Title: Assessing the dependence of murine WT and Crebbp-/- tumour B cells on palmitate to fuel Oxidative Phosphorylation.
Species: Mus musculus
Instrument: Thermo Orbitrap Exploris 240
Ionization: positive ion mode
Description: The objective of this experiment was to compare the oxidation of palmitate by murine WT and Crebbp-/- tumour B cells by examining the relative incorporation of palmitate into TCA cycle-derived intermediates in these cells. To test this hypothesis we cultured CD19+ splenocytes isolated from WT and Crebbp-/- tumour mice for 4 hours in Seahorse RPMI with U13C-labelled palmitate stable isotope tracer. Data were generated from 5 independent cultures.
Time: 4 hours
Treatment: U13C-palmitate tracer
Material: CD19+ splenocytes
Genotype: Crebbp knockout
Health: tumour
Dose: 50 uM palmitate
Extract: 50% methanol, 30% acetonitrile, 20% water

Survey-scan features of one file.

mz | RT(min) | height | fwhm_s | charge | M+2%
559.158 | 7.93 | 3.4e6 | 8 | 1 | 4
112.087 | 7.93 | 2.0e6 | 21 | - | -
100.076 | 7.95 | 4.9e6 | 8 | - | -
156.077 | 7.95 | 2.1e6 | 13 | - | -
664.117 | 8.00 | 2.0e6 | 13 | 1 | 7
90.055 | 8.03 | 1.8e6 | 6 | 1 | -
87.044 | 8.04 | 3.1e6 | 6 | 1 | 12
104.071 | 8.06 | 2.2e7 | 6 | 1 | 9
171.113 | 8.06 | 3.7e6 | 9 | - | -
315.159 | 8.06 | 2.8e6 | 10 | 1 | 10
86.060 | 8.06 | 2.7e6 | 8 | 1 | 9
105.074 | 8.06 | 1.8e6 | 8 | 1 | -
194.118 | 8.06 | 1.6e6 | 20 | - | -
308.091 | 8.09 | 1.5e7 | 11 | 1 | 6
100.076 | 8.09 | 5.2e6 | 12 | - | -
330.073 | 8.09 | 2.4e6 | 12 | 1 | 5
519.179 | 8.09 | 2.0e6 | 10 | 1 | 9
104.071 | 8.12 | 1.6e7 | 6 | - | -
118.086 | 8.12 | 1.2e6 | 24 | - | -
148.060 | 8.13 | 2.5e7 | 4 | - | -
151.071 | 8.13 | 4.5e6 | 4 | - | -
156.077 | 8.15 | 1.5e6 | 10 | - | -
171.113 | 8.16 | 3.8e6 | 10 | - | -
106.050 | 8.16 | 1.8e6 | 5 | 1 | -
95.061 | 8.16 | 1.4e6 | 51 | - | -
150.067 | 8.18 | 1.6e7 | 5 | - | -
184.073 | 8.18 | 1.1e7 | 8 | - | -
152.074 | 8.18 | 4.5e6 | 5 | - | -
194.085 | 8.18 | 1.9e6 | 13 | 1 | -
148.060 | 8.21 | 4.1e7 | 8 | 1 | -
150.067 | 8.21 | 1.8e7 | 8 | - | -
151.071 | 8.21 | 6.9e6 | 6 | 1 | 26
84.045 | 8.21 | 1.7e6 | 8 | - | -
132.057 | 8.21 | 1.6e6 | 8 | - | -
102.055 | 8.21 | 1.3e6 | 9 | - | -
212.095 | 8.23 | 1.2e8 | 45 | 1 | 5
156.077 | 8.23 | 1.3e6 | 6 | - | -
359.148 | 8.23 | 1.3e6 | 9 | 1 | 7
100.076 | 8.27 | 5.4e6 | 8 | - | -
423.183 | 8.29 | 2.6e6 | 14 | 1 | -
185.077 | 8.30 | 1.6e7 | 4 | - | -
395.161 | 8.33 | 1.9e7 | 13 | - | -
184.073 | 8.35 | 4.8e8 | 9 | 1 | 1
367.140 | 8.35 | 6.1e7 | 7 | 1 | 1
578.228 | 8.35 | 4.0e6 | 6 | 1 | -
550.206 | 8.35 | 1.7e6 | 5 | 1 | -
389.122 | 8.36 | 1.8e6 | 8 | 1 | -
427.106 | 8.38 | 5.0e6 | 8 | 1 | 3
134.045 | 8.38 | 1.9e6 | 3 | - | -
184.078 | 8.39 | 3.2e6 | 11 | - | -
396.165 | 8.39 | 2.6e6 | 12 | - | -
202.078 | 8.39 | 2.1e6 | 432 | - | -
136.052 | 8.39 | 1.5e6 | 4 | - | -
206.055 | 8.41 | 3.3e6 | 11 | 1 | -
171.113 | 8.41 | 3.2e6 | 10 | - | -
262.051 | 8.42 | 9.0e6 | 15 | 1 | 3
134.045 | 8.46 | 6.7e6 | 8 | - | -
100.076 | 8.46 | 5.3e6 | 8 | - | -
135.048 | 8.46 | 1.5e6 | 8 | - | -
137.055 | 8.46 | 1.3e6 | 6 | - | -
136.052 | 8.47 | 2.4e6 | 6 | - | -
100.076 | 8.50 | 4.9e6 | 6 | - | -
171.113 | 8.52 | 3.3e6 | 6 | - | -
212.099 | 8.52 | 1.5e6 | 4 | - | -
104.071 | 8.53 | 3.5e6 | 4 | - | -
104.071 | 8.64 | 4.1e6 | 10 | - | -
95.061 | 8.66 | 1.3e6 | 10 | - | -
445.165 | 8.68 | 2.2e6 | 22 | 1 | 2
100.076 | 8.72 | 4.9e6 | 6 | - | -
234.077 | 8.76 | 5.5e6 | 34 | - | -
399.145 | 8.76 | 5.3e6 | 15 | 1 | 4
171.113 | 8.77 | 3.0e6 | 5 | - | -
104.071 | 8.80 | 3.7e6 | 4 | - | -
104.071 | 8.87 | 3.8e6 | 4 | - | -
171.113 | 8.93 | 5.1e6 | 15 | - | -
194.118 | 8.93 | 2.5e6 | 54 | - | -
194.085 | 8.93 | 1.8e6 | 34 | - | -
400.244 | 8.93 | 1.4e6 | 42 | 1 | -
383.218 | 8.93 | 1.1e6 | 46 | 1 | -
95.061 | 8.94 | 1.3e6 | 56 | - | -
234.108 | 8.96 | 4.8e6 | 10 | 1 | 2
428.037 | 8.96 | 4.6e6 | 10 | 1 | 3
104.071 | 8.99 | 3.9e6 | 12 | - | -
445.196 | 9.01 | 1.4e6 | 12 | 1 | 5
142.026 | 9.04 | 6.9e6 | 7 | 1 | -
283.046 | 9.05 | 4.9e6 | 7 | 1 | 2
424.065 | 9.05 | 2.6e6 | 7 | 1 | 3
565.084 | 9.05 | 1.2e6 | 5 | 1 | 4
212.095 | 9.07 | 9.3e7 | 40 | - | -
142.026 | 9.07 | 7.5e6 | 9 | 1 | 1
353.114 | 9.07 | 3.4e6 | 7 | 1 | 5
100.076 | 9.08 | 4.9e6 | 5 | - | -
104.071 | 9.08 | 2.8e6 | 6 | - | -
171.113 | 9.10 | 2.9e6 | 13 | - | -
100.076 | 9.22 | 4.9e6 | 8 | - | -
416.861 | 9.24 | 2.1e6 | 15 | 1 | 3
171.113 | 9.35 | 2.5e6 | 10 | - | -
184.073 | 9.35 | 1.6e6 | 18 | - | -
100.076 | 9.50 | 5.3e6 | 22 | - | -
171.113 | 9.52 | 2.5e6 | 6 | - | -
